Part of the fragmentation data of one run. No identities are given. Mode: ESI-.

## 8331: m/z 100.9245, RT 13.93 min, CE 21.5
[{52.066, 3};{100.925, 100}]

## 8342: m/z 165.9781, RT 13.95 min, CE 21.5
[{52.922, 1};{70.051, 5};{70.055, 5};{165.978, 100}]

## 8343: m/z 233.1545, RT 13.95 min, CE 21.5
[{58.959, 1};{58.962, 1};{86.030, 1};{124.150, 1};{169.865, 1};{230.786, 1};{233.154, 100}]

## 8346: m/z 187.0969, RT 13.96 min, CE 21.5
[{59.012, 5};{125.096, 53};{142.897, 5};{143.898, 8};{158.892, 10};{159.893, 9};{162.160, 2};{169.086, 3};{187.097, 100}]

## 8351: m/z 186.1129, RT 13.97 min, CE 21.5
[{91.857, 4};{125.096, 47};{142.897, 6};{158.892, 11};{186.113, 100}]

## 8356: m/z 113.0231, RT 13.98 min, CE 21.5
[{68.994, 100}]

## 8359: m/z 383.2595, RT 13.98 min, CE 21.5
[{163.112, 3};{383.259, 100}]

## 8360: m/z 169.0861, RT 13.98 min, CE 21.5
[{69.025, 5};{71.053, 11};{71.059, 14};{71.062, 7};{125.060, 8};{125.096, 100};{169.086, 42}]

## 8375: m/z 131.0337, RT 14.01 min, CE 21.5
[{65.042, 11};{71.056, 21};{71.059, 28};{85.064, 23};{87.044, 75};{113.925, 100};{131.034, 30}]

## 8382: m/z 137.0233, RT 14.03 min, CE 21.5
[{93.033, 100};{137.023, 88}]

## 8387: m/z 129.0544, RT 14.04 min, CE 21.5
[{84.984, 100};{85.028, 62};{99.924, 49};{101.024, 30};{129.054, 36}]

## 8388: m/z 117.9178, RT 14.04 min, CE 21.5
[{99.924, 100};{100.924, 10};{101.923, 5};{117.918, 36}]

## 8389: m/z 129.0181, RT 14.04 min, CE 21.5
[{70.909, 100};{70.913, 41};{84.984, 73};{85.028, 52};{99.924, 29};{129.018, 44}]

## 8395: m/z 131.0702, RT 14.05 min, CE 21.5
[{68.878, 100};{85.064, 7};{87.044, 18};{99.924, 6};{113.925, 32};{131.070, 19}]

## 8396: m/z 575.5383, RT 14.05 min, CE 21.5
[{58.838, 5};{70.294, 26};{529.533, 100};{547.830, 4}]

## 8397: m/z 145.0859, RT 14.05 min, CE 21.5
[{83.049, 6};{99.924, 4};{100.932, 41};{101.060, 8};{101.933, 5};{115.919, 100};{116.919, 10};{116.927, 4};{145.086, 7}]

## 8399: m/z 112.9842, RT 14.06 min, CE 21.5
[{68.994, 100};{112.984, 9}]

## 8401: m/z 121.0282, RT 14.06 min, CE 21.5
[{94.028, 7};{114.096, 3};{121.028, 100}]

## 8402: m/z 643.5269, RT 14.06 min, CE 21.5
[{68.994, 14};{112.984, 100}]

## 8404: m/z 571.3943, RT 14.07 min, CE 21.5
[{91.119, 3};{95.922, 3};{147.056, 4};{163.032, 47};{189.102, 3};{245.075, 30};{323.162, 4};{543.398, 14};{553.380, 5};{571.394, 100}]

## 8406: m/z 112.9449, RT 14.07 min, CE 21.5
[{68.994, 100}]

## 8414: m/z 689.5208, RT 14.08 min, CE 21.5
[{100.932, 15};{115.919, 37};{158.974, 100};{253.217, 29};{254.221, 20};{255.233, 10};{256.236, 6}]

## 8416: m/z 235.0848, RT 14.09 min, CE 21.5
[{88.038, 17};{90.932, 44};{102.932, 30};{103.919, 26};{106.927, 23};{138.910, 17};{145.016, 100};{146.959, 62};{178.038, 22};{219.036, 22};{219.055, 46};{235.082, 22}]

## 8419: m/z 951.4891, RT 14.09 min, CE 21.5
[{71.053, 6};{71.058, 20};{71.062, 9};{90.932, 10};{91.930, 11};{102.932, 6};{114.875, 4};{132.828, 5};{146.922, 42};{147.920, 27};{149.936, 100};{170.082, 5};{192.928, 23};{193.926, 82};{199.800, 6};{237.087, 5};{609.982, 6};{672.437, 6}]

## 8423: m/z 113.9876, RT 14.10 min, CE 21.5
[{68.994, 100};{69.998, 88};{97.930, 14};{113.987, 16}]

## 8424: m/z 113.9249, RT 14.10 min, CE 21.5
[{68.994, 91};{69.998, 72};{97.930, 12};{113.925, 100}]

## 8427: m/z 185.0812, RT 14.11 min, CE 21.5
[{71.102, 9};{97.064, 13};{125.096, 26};{126.043, 10};{140.899, 38};{141.091, 100};{156.893, 54};{185.081, 70}]

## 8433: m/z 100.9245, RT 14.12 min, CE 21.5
[{70.028, 5};{70.032, 17};{100.925, 100}]

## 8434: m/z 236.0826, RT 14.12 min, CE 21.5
[{70.999, 31};{71.004, 18};{74.000, 9};{91.930, 18};{103.919, 13};{107.925, 9};{135.993, 11};{143.142, 8};{174.009, 27};{176.025, 81};{178.040, 100};{190.927, 12};{236.084, 14}]

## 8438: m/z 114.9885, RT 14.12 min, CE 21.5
[{68.994, 31};{97.930, 10};{99.924, 100};{114.989, 5}]

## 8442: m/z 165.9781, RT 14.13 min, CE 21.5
[{80.079, 1};{165.978, 100}]

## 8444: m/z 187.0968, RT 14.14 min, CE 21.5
[{64.896, 2};{70.053, 19};{113.925, 2};{125.096, 47};{142.897, 7};{143.898, 7};{158.892, 7};{159.893, 10};{187.097, 100}]

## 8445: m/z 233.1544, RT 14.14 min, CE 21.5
[{82.082, 1};{207.202, 1};{233.154, 100}]

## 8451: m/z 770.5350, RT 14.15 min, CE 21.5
[{71.053, 4};{71.058, 11};{71.062, 7};{269.249, 17};{279.233, 84};{280.236, 18};{281.248, 17};{282.252, 13};{283.256, 6};{382.118, 4};{567.882, 4};{616.572, 4};{655.510, 4};{770.539, 100}]

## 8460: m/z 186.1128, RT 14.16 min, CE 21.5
[{125.096, 59};{142.897, 6};{158.892, 15};{186.113, 100}]

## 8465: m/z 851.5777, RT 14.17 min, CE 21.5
[{163.033, 100};{382.455, 5};{396.928, 5};{463.232, 5};{805.568, 14};{829.529, 7}]

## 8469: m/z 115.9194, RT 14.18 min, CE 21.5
[{99.924, 12};{115.919, 100}]

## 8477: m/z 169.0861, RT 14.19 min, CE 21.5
[{64.007, 4};{69.033, 6};{71.049, 9};{97.064, 8};{125.060, 9};{125.096, 100};{127.117, 5};{141.090, 5};{169.086, 48}]

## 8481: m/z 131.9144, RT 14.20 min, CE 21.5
[{99.924, 7};{100.932, 7};{115.919, 100}]

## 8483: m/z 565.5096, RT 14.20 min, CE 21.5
[{52.073, 25};{71.053, 53};{71.058, 100};{71.061, 54};{264.101, 30};{282.972, 31}]

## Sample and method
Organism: Solanum lycopersicum
Acquired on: Thermo Q Exactive Plus Orbitrap
Preparation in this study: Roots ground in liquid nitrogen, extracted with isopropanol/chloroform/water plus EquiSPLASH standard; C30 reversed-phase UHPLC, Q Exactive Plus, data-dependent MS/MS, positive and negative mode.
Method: C30 reversed phase, negative mode
Strain: Moneymaker
Extract: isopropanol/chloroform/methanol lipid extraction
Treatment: control (no waterlogging)
Material: roots
Study: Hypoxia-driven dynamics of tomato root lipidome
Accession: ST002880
